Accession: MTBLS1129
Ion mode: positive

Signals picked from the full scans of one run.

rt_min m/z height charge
9.52 149.931 1.8e4 -
9.52 229.139 8.6e3 -
9.53 532.383 6.7e3 -
9.54 759.571 4.4e3 -
9.55 531.405 7.7e3 -
9.55 553.387 1.4e4 1
9.55 279.092 8.6e3 -
9.55 488.357 5.0e3 -
9.56 248.055 3.9e3 -
9.56 162.102 3.6e3 -
9.57 405.260 9.2e3 -
9.57 783.557 4.2e3 -
9.57 444.334 3.5e3 -
9.57 138.102 7.2e3 -
9.58 581.363 6.2e3 -
9.59 532.387 6.1e3 -
9.59 783.568 3.7e3 -
9.61 236.073 5.2e3 -
9.62 236.070 5.1e3 1
9.63 405.256 8.5e3 -
9.64 784.576 4.2e3 -
9.71 220.026 5.4e3 -
9.73 236.070 5.1e3 -
9.73 783.558 4.1e3 -
9.73 787.598 3.6e3 -
9.76 784.582 3.5e3 -
9.79 787.596 3.5e3 -
9.89 236.070 5.3e3 -
9.90 780.553 4.5e3 -
9.97 359.243 4.0e3 -
10.00 209.203 2.3e4 -
10.00 310.311 1.1e4 -
10.00 141.000 1.1e4 -
10.00 280.097 9.4e3 -
10.00 167.993 7.6e3 -
10.00 375.211 6.1e3 -
10.00 100.111 4.8e3 -
10.01 229.139 1.0e4 1
10.01 220.023 6.0e3 -
10.01 166.104 6.8e3 -
10.01 620.435 3.9e3 -
10.03 787.602 4.2e3 -
10.03 248.055 4.0e3 -
10.04 810.594 7.2e3 1
10.04 165.111 3.8e3 -
10.07 787.593 3.8e3 -
10.07 261.127 8.5e3 -
10.11 809.580 4.6e3 -
10.12 234.040 1.8e4 -
10.14 558.486 7.6e3 1
10.14 518.491 6.5e3 1
10.15 783.567 8.6e3 -
10.15 532.383 6.3e3 -
10.16 780.549 3.8e3 -
10.20 429.371 1.3e4 -
10.20 430.377 8.5e3 1
10.21 123.091 1.4e4 -
10.23 787.603 4.1e3 -
10.26 166.104 7.1e3 -
10.37 532.378 4.7e3 -
10.37 218.151 3.6e3 -
10.40 162.101 3.8e3 -
10.41 808.585 7.3e3 -
10.49 164.116 4.2e3 -
10.50 140.999 1.3e4 -
10.50 167.993 6.7e3 -
10.50 280.096 5.6e3 -
10.50 382.317 4.2e3 -
10.51 111.091 2.0e4 1
10.51 138.101 1.3e4 -
10.51 150.102 9.2e3 -
10.51 137.106 4.7e3 -
10.51 274.273 4.5e3 1
10.51 139.094 3.5e3 -
10.51 109.075 7.6e3 -
10.51 199.189 4.3e3 -
10.52 97.076 1.2e4 -
10.54 149.082 5.9e3 -
10.55 279.092 1.1e4 -
10.56 234.040 8.1e3 1
10.56 488.352 4.9e3 1
10.56 444.330 3.9e3 1
10.57 229.142 1.6e4 -
10.57 185.114 1.2e4 -
10.57 218.151 8.1e3 -
10.57 229.139 1.5e4 -
10.57 488.358 5.6e3 -
10.57 316.930 4.6e3 -
10.57 437.192 4.4e3 -
10.57 338.340 4.0e3 -
10.58 145.263 2.1e4 -
10.58 359.239 1.9e4 1
10.58 121.966 1.5e4 -
10.58 149.931 1.3e4 -
10.58 301.072 7.3e3 -
10.58 123.963 6.9e3 -
10.58 326.875 5.5e3 -
10.58 162.101 5.4e3 -
10.58 62.930 5.2e3 -
10.58 175.097 3.9e3 -
10.58 137.108 3.8e3 -
10.58 217.104 1.9e4 -
10.58 236.070 1.8e4 -
10.58 148.087 1.5e4 -
10.58 576.410 1.1e4 -
10.58 713.439 1.1e4 -
10.58 532.382 9.6e3 1
10.58 670.419 8.4e3 -
10.58 189.113 8.2e3 -
10.58 207.125 5.9e3 -
10.58 425.213 5.7e3 -
10.58 191.128 5.6e3 -
10.58 100.111 5.0e3 -
10.58 463.216 4.7e3 -
10.58 177.113 4.6e3 -
10.58 447.901 4.5e3 -
10.58 179.126 3.7e3 -
10.58 206.138 3.7e3 -
10.59 110.071 9.4e3 -
10.59 620.434 8.8e3 1
10.59 664.460 6.2e3 -
10.59 204.122 5.4e3 -
10.59 213.112 4.1e3 -
10.59 900.567 2.2e4 -
10.59 524.273 1.9e4 -
10.59 437.234 1.4e4 -
10.59 860.611 1.2e4 -
10.59 902.583 1.2e4 -
10.59 862.614 1.2e4 -
10.59 818.588 1.2e4 -
10.59 854.561 9.9e3 -
10.60 912.516 2.2e4 -
10.60 816.578 2.0e4 1
10.60 749.516 1.7e4 -
10.60 784.864 1.5e4 -
10.60 722.509 1.2e4 -
10.60 858.588 1.1e4 -
10.60 870.543 2.6e4 -
10.60 494.810 2.4e4 -
10.60 842.519 2.0e4 -
10.60 385.900 1.7e4 -
10.60 830.561 1.7e4 -
10.60 328.896 1.6e4 -
10.60 765.060 1.6e4 -
10.60 383.790 1.4e4 -
10.60 738.526 1.4e4 -
10.60 784.061 1.1e4 -
10.60 390.762 1.1e4 -
10.60 526.287 1.1e4 -
10.60 896.547 1.1e4 -
10.60 776.050 1.1e4 -
10.60 777.056 1.0e4 -
10.60 240.965 1.0e4 -
10.60 473.733 1.0e4 -
10.60 216.950 9.2e3 -
10.60 450.733 9.1e3 -
10.60 373.268 8.5e3 -
10.60 199.952 8.2e3 -
10.60 829.533 7.9e3 -
10.60 293.176 7.3e3 -
10.60 544.336 7.1e3 -
10.60 790.068 7.0e3 -
10.60 397.266 5.2e3 -
10.61 404.783 2.5e4 2
10.61 729.578 2.4e4 -
10.61 689.555 2.2e4 1
10.61 386.761 2.2e4 -
10.61 477.754 2.2e4 -
10.61 381.742 2.2e4 2
10.61 426.319 2.1e4 -
10.61 361.271 2.1e4 -
10.61 794.076 2.1e4 -
10.61 800.628 2.0e4 -
10.61 385.275 2.0e4 -
10.61 717.583 2.0e4 -
10.61 594.480 2.0e4 1
10.61 372.778 2.0e4 -
10.61 364.258 1.9e4 -
10.61 463.748 1.8e4 -
10.61 575.502 1.8e4 1
10.61 822.635 1.7e4 1
10.61 425.783 1.7e4 -
10.61 339.220 1.6e4 -
10.61 838.621 1.6e4 -
10.61 406.786 1.6e4 2
10.61 797.621 1.5e4 -
10.61 806.080 1.5e4 1
10.61 336.217 1.5e4 -
10.61 736.582 1.5e4 -
10.61 743.586 1.5e4 -
10.61 820.611 1.4e4 -
10.61 778.059 1.3e4 -
10.61 611.538 1.3e4 -
10.61 346.259 1.3e4 -
10.61 331.842 1.3e4 -
10.61 394.747 1.3e4 -
10.61 613.553 1.3e4 -
10.61 497.196 1.2e4 -
10.61 750.034 1.2e4 -
10.61 773.056 1.2e4 -
